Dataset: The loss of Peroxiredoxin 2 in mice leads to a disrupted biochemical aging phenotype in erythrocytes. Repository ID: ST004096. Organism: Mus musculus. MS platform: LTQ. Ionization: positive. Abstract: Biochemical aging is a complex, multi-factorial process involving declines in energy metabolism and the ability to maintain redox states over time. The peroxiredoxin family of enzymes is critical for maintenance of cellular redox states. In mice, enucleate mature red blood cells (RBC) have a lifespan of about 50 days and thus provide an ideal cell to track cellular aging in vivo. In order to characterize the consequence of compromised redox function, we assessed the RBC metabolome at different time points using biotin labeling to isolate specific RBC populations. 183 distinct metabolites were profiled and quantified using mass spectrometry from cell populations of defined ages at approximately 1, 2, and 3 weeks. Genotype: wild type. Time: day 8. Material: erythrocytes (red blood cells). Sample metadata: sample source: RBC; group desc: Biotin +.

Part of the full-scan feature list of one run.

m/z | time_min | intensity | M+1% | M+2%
488.6 | 2.95 | 2.5e5 | - | -
490.6 | 2.95 | 1.6e5 | 8 | 1
637.6 | 2.95 | 8.8e4 | - | -
124.1 | 2.97 | 1.1e5 | - | -
197.1 | 2.99 | 2.8e5 | - | -
196.0 | 2.99 | 2.7e5 | - | -
299.1 | 3.11 | 7.4e5 | 16 | 11
234.0 | 3.17 | 4.9e6 | 11 | 2
239.1 | 3.17 | 5.3e5 | 12 | -
454.9 | 3.17 | 3.8e5 | 24 | 3
449.6 | 3.17 | 2.1e5 | 14 | 7
448.8 | 3.17 | 1.1e5 | - | -
217.1 | 3.18 | 2.0e6 | 13 | 2
139.1 | 3.18 | 2.4e5 | 9 | -
442.0 | 3.25 | 1.0e5 | 45 | 13
327.1 | 3.27 | 3.8e5 | 18 | 12
151.1 | 3.40 | 2.2e6 | 18 | 3
150.2 | 3.40 | 2.3e5 | - | -
173.0 | 3.40 | 1.9e5 | - | -
195.1 | 3.40 | 9.5e4 | - | -
166.1 | 3.54 | 9.5e4 | - | -
199.0 | 3.55 | 5.7e6 | 17 | 2
378.6 | 3.55 | 4.1e5 | 24 | -
239.9 | 3.55 | 1.6e5 | - | -
198.0 | 3.56 | 1.6e7 | - | -
182.1 | 3.56 | 2.3e6 | 13 | 2
204.1 | 3.56 | 4.3e5 | 21 | -
360.0 | 3.56 | 1.6e5 | - | -
445.9 | 3.56 | 1.3e5 | - | -
383.9 | 3.56 | 1.0e5 | 37 | -
181.1 | 3.56 | 8.0e6 | - | -
203.1 | 3.56 | 1.6e6 | - | -
180.2 | 3.56 | 1.0e6 | - | -
135.1 | 3.56 | 9.2e5 | - | -
377.6 | 3.56 | 7.7e5 | - | -
360.8 | 3.56 | 4.6e5 | 32 | 8
376.5 | 3.56 | 2.3e5 | - | -
136.2 | 3.56 | 2.3e5 | - | -
382.9 | 3.56 | 2.0e5 | - | -
314.8 | 3.56 | 1.2e5 | - | -
179.2 | 3.56 | 1.1e5 | - | -
197.2 | 3.57 | 2.7e6 | - | -
202.1 | 3.57 | 1.9e5 | - | -
173.0 | 3.64 | 1.7e5 | - | -
124.1 | 3.66 | 9.2e4 | - | -
316.0 | 3.77 | 1.3e5 | 23 | 13
150.1 | 3.79 | 1.8e6 | - | -
151.1 | 3.79 | 6.7e5 | - | -
167.0 | 3.79 | 2.3e5 | - | -
172.1 | 3.79 | 1.4e5 | - | -
299.0 | 3.79 | 1.1e5 | - | -
149.1 | 3.80 | 1.2e5 | - | -
378.0 | 3.82 | 1.8e5 | 36 | 10
377.0 | 3.82 | 1.2e5 | - | -
394.4 | 3.82 | 1.0e5 | - | -
361.1 | 3.92 | 1.3e5 | 28 | 7
206.1 | 3.93 | 1.1e5 | - | -
319.0 | 3.95 | 2.8e5 | - | -
288.2 | 3.95 | 2.3e5 | 23 | -
324.3 | 3.95 | 1.6e5 | - | -
319.9 | 3.95 | 1.4e5 | - | -
302.1 | 3.95 | 1.0e5 | - | -
301.1 | 3.96 | 1.1e5 | - | -
318.2 | 3.96 | 1.1e5 | - | -
394.4 | 4.04 | 9.4e4 | - | -
212.0 | 4.19 | 1.7e6 | 25 | 4
195.2 | 4.19 | 3.8e5 | - | -
195.9 | 4.19 | 1.8e5 | - | -
217.1 | 4.19 | 1.3e5 | - | -
254.0 | 4.19 | 1.0e5 | - | -
278.2 | 4.23 | 1.4e7 | 21 | 2
590.9 | 4.23 | 1.3e5 | 20 | 24
671.5 | 4.23 | 1.0e5 | 35 | -
411.5 | 4.55 | 1.0e5 | - | -
227.0 | 4.57 | 3.0e5 | 20 | -
226.0 | 4.58 | 9.4e5 | - | -
225.3 | 4.58 | 1.8e5 | - | -
209.1 | 4.58 | 1.8e5 | - | -
268.0 | 4.58 | 1.1e5 | - | -
231.1 | 4.58 | 9.4e4 | - | -
390.0 | 4.59 | 9.6e4 | - | -
389.1 | 4.60 | 1.0e5 | - | -
269.2 | 4.62 | 1.2e5 | - | -
331.0 | 4.63 | 5.9e5 | - | -
332.0 | 4.63 | 3.6e5 | 35 | 8
314.1 | 4.63 | 3.3e5 | - | -
330.2 | 4.63 | 3.0e5 | - | -
268.2 | 4.63 | 2.0e5 | - | -
315.2 | 4.63 | 1.5e5 | - | -
336.2 | 4.63 | 1.2e5 | - | -
394.5 | 4.65 | 1.4e5 | - | -
411.5 | 4.66 | 9.8e4 | - | -
615.2 | 4.67 | 1.5e5 | 47 | -
223.0 | 4.68 | 3.2e5 | 19 | -
585.3 | 4.73 | 1.6e5 | 52 | -
594.2 | 4.74 | 2.0e5 | - | -
738.2 | 4.74 | 9.6e4 | 33 | -
602.9 | 4.74 | 1.6e5 | - | -
604.0 | 4.74 | 1.5e5 | 44 | -
484.2 | 4.74 | 9.4e4 | 24 | 9
611.8 | 4.75 | 1.9e5 | - | -
620.6 | 4.76 | 1.8e5 | - | -
621.6 | 4.76 | 1.5e5 | 59 | -
629.4 | 4.77 | 2.4e5 | - | -
630.4 | 4.77 | 2.0e5 | 64 | 20
528.3 | 4.77 | 1.1e5 | 31 | -
638.2 | 4.77 | 2.1e5 | 64 | -
634.7 | 4.77 | 1.0e5 | - | -
804.1 | 4.77 | 9.8e4 | - | -
648.0 | 4.78 | 2.2e5 | - | -
649.0 | 4.78 | 1.8e5 | - | -
643.6 | 4.78 | 1.4e5 | - | -
815.2 | 4.78 | 1.2e5 | 81 | -
543.1 | 4.78 | 1.2e5 | - | -
542.3 | 4.78 | 1.1e5 | - | -
543.8 | 4.78 | 9.4e4 | 39 | -
805.1 | 4.78 | 8.8e4 | 61 | -
655.9 | 4.79 | 2.6e5 | - | -
665.6 | 4.79 | 2.3e5 | - | -
647.2 | 4.79 | 2.2e5 | - | -
550.3 | 4.79 | 1.7e5 | - | -
549.5 | 4.79 | 1.7e5 | - | -
652.3 | 4.79 | 1.6e5 | 35 | -
657.9 | 4.79 | 1.3e5 | 43 | -
826.2 | 4.79 | 1.1e5 | 80 | -
171.1 | 4.79 | 9.2e4 | - | -
556.9 | 4.79 | 2.8e5 | 53 | -
666.7 | 4.79 | 2.4e5 | - | -
673.4 | 4.79 | 2.3e5 | - | -
664.8 | 4.79 | 2.3e5 | - | -
558.5 | 4.79 | 1.4e5 | - | -
661.1 | 4.79 | 1.3e5 | 50 | -
659.8 | 4.79 | 1.2e5 | - | -
654.3 | 4.79 | 1.0e5 | - | -
682.3 | 4.80 | 3.8e5 | - | -
572.3 | 4.80 | 3.6e5 | 57 | 20
579.8 | 4.80 | 3.4e5 | - | -
683.4 | 4.80 | 2.8e5 | - | -
564.4 | 4.80 | 2.7e5 | - | -
674.5 | 4.80 | 2.6e5 | - | -
565.1 | 4.80 | 2.4e5 | - | -
684.1 | 4.80 | 2.1e5 | 28 | -
675.4 | 4.80 | 1.9e5 | - | -
669.9 | 4.80 | 1.4e5 | 34 | -
848.2 | 4.80 | 1.1e5 | 84 | -
838.4 | 4.80 | 9.3e4 | 46 | -
837.2 | 4.80 | 9.0e4 | - | -
578.9 | 4.81 | 3.8e5 | - | -
691.3 | 4.81 | 3.4e5 | 68 | -
572.9 | 4.81 | 1.7e5 | - | -
870.2 | 4.81 | 1.6e5 | - | -
244.2 | 4.81 | 1.4e5 | - | -
687.7 | 4.81 | 1.4e5 | 32 | -
672.0 | 4.81 | 1.2e5 | - | -
678.8 | 4.81 | 1.2e5 | - | -
860.2 | 4.81 | 8.9e4 | 84 | -
594.4 | 4.81 | 4.6e5 | 56 | 13
586.3 | 4.81 | 4.3e5 | - | -
587.1 | 4.81 | 3.8e5 | 55 | -
699.9 | 4.81 | 3.3e5 | - | -
580.5 | 4.81 | 2.9e5 | - | -
709.6 | 4.81 | 2.9e5 | 71 | -
700.9 | 4.81 | 2.9e5 | - | -
701.8 | 4.81 | 2.5e5 | - | -
696.4 | 4.81 | 2.1e5 | - | -
693.0 | 4.81 | 2.1e5 | - | -
255.9 | 4.81 | 1.9e5 | 18 | -
583.7 | 4.81 | 1.6e5 | - | -
576.6 | 4.81 | 1.3e5 | 45 | -
394.5 | 4.81 | 1.3e5 | - | -
689.6 | 4.81 | 1.1e5 | - | -
882.4 | 4.81 | 9.9e4 | - | -
686.1 | 4.81 | 9.7e4 | - | -
601.9 | 4.82 | 5.0e5 | 47 | -
717.5 | 4.82 | 4.3e5 | - | -
593.6 | 4.82 | 3.7e5 | - | -
708.6 | 4.82 | 3.5e5 | - | -
719.5 | 4.82 | 2.5e5 | - | -
614.3 | 4.82 | 2.1e5 | - | -
598.3 | 4.82 | 2.0e5 | - | -
705.0 | 4.82 | 1.5e5 | - | -
590.7 | 4.82 | 1.4e5 | - | -
892.2 | 4.82 | 1.4e5 | - | -
597.1 | 4.82 | 1.2e5 | - | -
646.4 | 4.82 | 1.2e5 | - | -
448.2 | 4.82 | 1.2e5 | - | -
695.0 | 4.82 | 9.9e4 | - | -
881.3 | 4.82 | 9.6e4 | - | -
616.3 | 4.82 | 2.2e6 | 46 | 13
608.4 | 4.82 | 7.2e5 | - | -
615.6 | 4.82 | 5.7e5 | - | -
726.3 | 4.82 | 5.6e5 | 39 | 24
601.1 | 4.82 | 4.5e5 | - | -
722.8 | 4.82 | 1.9e5 | 21 | -
714.1 | 4.82 | 1.9e5 | - | -
612.7 | 4.82 | 1.3e5 | - | -
604.2 | 4.82 | 9.5e4 | 44 | -
623.0 | 4.83 | 5.7e5 | - | -
630.3 | 4.83 | 4.5e5 | - | -
743.9 | 4.83 | 4.3e5 | 66 | -
623.7 | 4.83 | 3.9e5 | 52 | -
631.1 | 4.83 | 3.2e5 | - | -
740.3 | 4.83 | 2.3e5 | 24 | -
609.0 | 4.83 | 2.0e5 | - | -
737.1 | 4.83 | 2.0e5 | 43 | -
609.9 | 4.83 | 1.7e5 | - | -
620.0 | 4.83 | 1.3e5 | - | -
926.7 | 4.83 | 1.1e5 | 16 | -
730.2 | 4.83 | 1.0e5 | - | -
732.3 | 4.83 | 9.5e4 | - | -
626.1 | 4.83 | 9.4e4 | - | -
644.5 | 4.83 | 9.4e4 | - | -
637.5 | 4.84 | 3.6e5 | - | -
637.9 | 4.84 | 3.1e5 | - | -
752.6 | 4.84 | 3.0e5 | - | -
762.4 | 4.84 | 2.2e5 | - | -
555.9 | 4.84 | 1.9e5 | - | -
632.8 | 4.84 | 1.8e5 | - | -
634.8 | 4.84 | 1.7e5 | - | -
624.6 | 4.84 | 1.7e5 | - | -
635.9 | 4.84 | 1.6e5 | - | -
640.9 | 4.84 | 1.5e5 | - | -
629.0 | 4.84 | 1.3e5 | - | -
621.7 | 4.84 | 1.3e5 | - | -
620.9 | 4.84 | 1.0e5 | - | -
550.8 | 4.84 | 9.8e4 | - | -
747.7 | 4.84 | 9.2e4 | - | -
645.0 | 4.84 | 5.8e5 | 47 | -
652.4 | 4.84 | 4.6e5 | 63 | -
638.5 | 4.84 | 3.8e5 | 45 | -
770.4 | 4.84 | 3.3e5 | 56 | -
562.4 | 4.84 | 1.8e5 | - | -
642.3 | 4.84 | 1.5e5 | - | -
549.4 | 4.84 | 1.3e5 | - | -
555.3 | 4.84 | 1.2e5 | - | -
766.8 | 4.84 | 1.1e5 | - | -
628.0 | 4.84 | 1.0e5 | - | -
659.7 | 4.85 | 3.1e5 | - | -
575.1 | 4.85 | 2.6e5 | 54 | 20
568.6 | 4.85 | 2.4e5 | 54 | 24
667.9 | 4.85 | 2.3e5 | 60 | -
788.8 | 4.85 | 1.9e5 | - | -
561.8 | 4.85 | 1.6e5 | - | -
787.9 | 4.85 | 1.5e5 | - | -
664.4 | 4.85 | 1.4e5 | - | -
656.6 | 4.85 | 1.3e5 | - | -
567.8 | 4.85 | 1.2e5 | - | -
657.5 | 4.85 | 1.1e5 | - | -
781.0 | 4.85 | 1.0e5 | - | -
662.6 | 4.85 | 1.0e5 | - | -
665.7 | 4.85 | 9.2e4 | - | -
674.4 | 4.86 | 3.3e5 | - | -
580.5 | 4.86 | 1.8e5 | - | -
683.3 | 4.86 | 1.7e5 | - | -
805.6 | 4.86 | 1.6e5 | 77 | -
574.2 | 4.86 | 1.5e5 | - | -
586.9 | 4.86 | 1.5e5 | - | -
689.1 | 4.86 | 1.4e5 | 69 | -
671.4 | 4.86 | 1.3e5 | - | -
593.9 | 4.86 | 1.3e5 | - | -
682.5 | 4.86 | 1.1e5 | - | -
672.3 | 4.86 | 9.4e4 | 65 | -
823.0 | 4.86 | 8.8e4 | - | -
606.3 | 4.86 | 2.4e5 | - | -
600.3 | 4.86 | 2.3e5 | - | -
696.4 | 4.86 | 1.7e5 | 42 | -
593.2 | 4.86 | 1.3e5 | - | -
612.1 | 4.86 | 1.2e5 | - | -
599.4 | 4.86 | 1.2e5 | - | -
594.5 | 4.86 | 1.0e5 | - | -
832.2 | 4.86 | 9.7e4 | - | -
690.9 | 4.86 | 9.6e4 | - | -
719.0 | 4.87 | 1.3e5 | 41 | -
613.0 | 4.87 | 1.3e5 | - | -
618.3 | 4.87 | 1.3e5 | - | -
605.8 | 4.87 | 9.5e4 | - | -
290.3 | 4.88 | 1.1e5 | - | -
186.2 | 4.90 | 3.3e5 | 24 | -
811.1 | 4.92 | 1.4e5 | - | -
225.2 | 4.92 | 1.3e5 | - | -
827.4 | 4.92 | 1.1e5 | - | -
288.3 | 4.94 | 1.4e5 | 23 | -
547.3 | 4.94 | 1.0e5 | 25 | -
344.3 | 4.94 | 9.8e4 | - | -
347.0 | 4.97 | 1.5e5 | 37 | -
346.0 | 4.97 | 1.2e5 | - | -
826.1 | 5.00 | 9.5e4 | 60 | -
248.0 | 5.04 | 2.2e5 | 23 | 21
332.3 | 5.04 | 1.2e5 | - | -
231.1 | 5.04 | 1.2e5 | - | -
292.0 | 5.05 | 3.9e5 | 17 | -
297.2 | 5.05 | 1.5e5 | 19 | -
424.1 | 5.05 | 1.2e5 | 45 | -
394.4 | 5.06 | 1.5e5 | - | -
300.1 | 5.07 | 3.9e5 | 23 | -
232.1 | 5.07 | 3.0e5 | 18 | -
263.9 | 5.07 | 2.4e5 | 17 | -
269.2 | 5.07 | 1.6e5 | 30 | -
215.1 | 5.07 | 1.5e5 | - | -
453.9 | 5.08 | 1.0e5 | - | -
302.3 | 5.08 | 3.5e5 | 14 | -
254.1 | 5.08 | 9.4e4 | - | -
431.9 | 5.10 | 3.0e6 | 25 | 6
437.2 | 5.10 | 6.5e5 | 27 | 8
431.4 | 5.10 | 4.7e5 | - | -
474.1 | 5.10 | 2.6e5 | 32 | 10
446.2 | 5.10 | 1.0e5 | 33 | -
846.8 | 5.10 | 9.9e4 | - | -
234.1 | 5.10 | 1.4e5 | - | -
239.1 | 5.10 | 1.2e5 | - | -
400.4 | 5.11 | 7.9e5 | 32 | 9
217.1 | 5.11 | 1.1e5 | - | -
417.2 | 5.12 | 4.2e5 | - | -
418.2 | 5.12 | 3.0e5 | - | -
416.0 | 5.12 | 1.8e5 | - | -
330.0 | 5.12 | 1.2e5 | - | -
394.5 | 5.12 | 1.7e5 | - | -
427.4 | 5.12 | 9.8e4 | - | -
262.0 | 5.14 | 3.8e6 | 14 | 2
245.1 | 5.14 | 1.4e6 | - | -
267.2 | 5.14 | 8.4e5 | 16 | -
684.8 | 5.14 | 2.2e5 | - | -
244.4 | 5.14 | 1.9e5 | - | -
362.1 | 5.14 | 1.5e5 | 38 | -
435.4 | 5.14 | 1.3e5 | 27 | -
216.1 | 5.14 | 1.2e5 | - | -
412.1 | 5.14 | 1.2e5 | - | -
428.3 | 5.16 | 3.5e5 | 23 | 30
319.4 | 5.16 | 9.9e4 | - | -
246.0 | 5.16 | 3.7e6 | 15 | 2
277.9 | 5.16 | 2.7e6 | 17 | 3
283.2 | 5.16 | 1.4e6 | 16 | -
229.1 | 5.16 | 1.2e6 | 18 | -
277.2 | 5.16 | 5.1e5 | - | -
251.2 | 5.16 | 3.6e5 | 13 | -
762.3 | 5.16 | 2.4e5 | - | -
700.6 | 5.16 | 1.1e5 | - | -
260.1 | 5.16 | 9.4e4 | - | -
811.2 | 5.17 | 3.7e5 | - | -
805.7 | 5.17 | 2.0e5 | - | -
826.6 | 5.17 | 1.9e5 | - | -
810.3 | 5.17 | 1.8e5 | - | -
804.7 | 5.17 | 1.7e5 | - | -
676.5 | 5.17 | 1.4e5 | - | -
433.3 | 5.17 | 8.8e4 | - | -
375.2 | 5.17 | 4.6e5 | - | -
354.2 | 5.18 | 1.4e7 | 18 | 3
359.3 | 5.18 | 6.5e6 | 18 | 3
336.8 | 5.18 | 1.0e6 | 19 | -
336.1 | 5.18 | 1.9e5 | - | -
732.4 | 5.18 | 1.3e5 | 37 | 11
389.3 | 5.19 | 2.1e5 | - | -
764.2 | 5.19 | 2.7e5 | 19 | -
384.2 | 5.19 | 2.4e5 | 33 | -
376.2 | 5.19 | 1.1e5 | - | -
324.3 | 5.20 | 2.4e7 | 21 | 3
647.1 | 5.20 | 2.4e6 | 44 | 10
346.3 | 5.20 | 2.3e6 | 23 | 3
323.5 | 5.20 | 2.2e6 | - | -
669.2 | 5.20 | 1.4e6 | 37 | 12
746.3 | 5.20 | 8.8e5 | 36 | 14
646.4 | 5.20 | 8.7e5 | - | -
340.7 | 5.20 | 4.4e5 | - | -
382.9 | 5.20 | 3.3e5 | - | -
377.4 | 5.20 | 3.2e5 | - | -
345.6 | 5.20 | 3.0e5 | - | -
668.2 | 5.20 | 2.4e5 | - | -
778.0 | 5.20 | 2.1e5 | 37 | -
645.1 | 5.20 | 1.4e5 | - | -
739.6 | 5.20 | 9.3e4 | 60 | -
322.3 | 5.21 | 1.7e5 | - | -
763.4 | 5.21 | 1.4e5 | - | -
426.2 | 5.23 | 5.1e5 | 25 | -
760.3 | 5.23 | 9.8e4 | 49 | -
366.4 | 5.23 | 1.0e5 | - | -
278.2 | 5.23 | 9.9e4 | - | -
260.1 | 5.24 | 2.3e5 | - | -
297.3 | 5.24 | 1.5e5 | - | -
292.0 | 5.24 | 1.5e5 | - | -
367.3 | 5.24 | 1.4e5 | - | -
243.2 | 5.24 | 1.0e5 | - | -
358.1 | 5.24 | 9.4e4 | - | -
375.2 | 5.25 | 2.0e5 | - | -
826.5 | 5.25 | 1.7e5 | - | -
774.4 | 5.25 | 1.6e5 | 33 | 21
439.1 | 5.27 | 1.2e5 | - | -
811.2 | 5.27 | 4.6e5 | - | -
445.4 | 5.27 | 2.1e5 | 42 | -
335.2 | 5.27 | 1.9e5 | - | -
394.5 | 5.27 | 1.9e5 | - | -
322.3 | 5.27 | 1.7e5 | - | -
805.6 | 5.27 | 1.6e5 | - | -
839.1 | 5.27 | 1.5e5 | 44 | -
809.7 | 5.27 | 1.4e5 | - | -
827.4 | 5.27 | 1.3e5 | - | -
824.7 | 5.27 | 1.2e5 | 50 | -
372.1 | 5.27 | 1.0e5 | - | -
833.5 | 5.27 | 9.2e4 | - | -
329.9 | 5.28 | 6.1e5 | 15 | -
313.1 | 5.28 | 1.8e5 | 23 | -
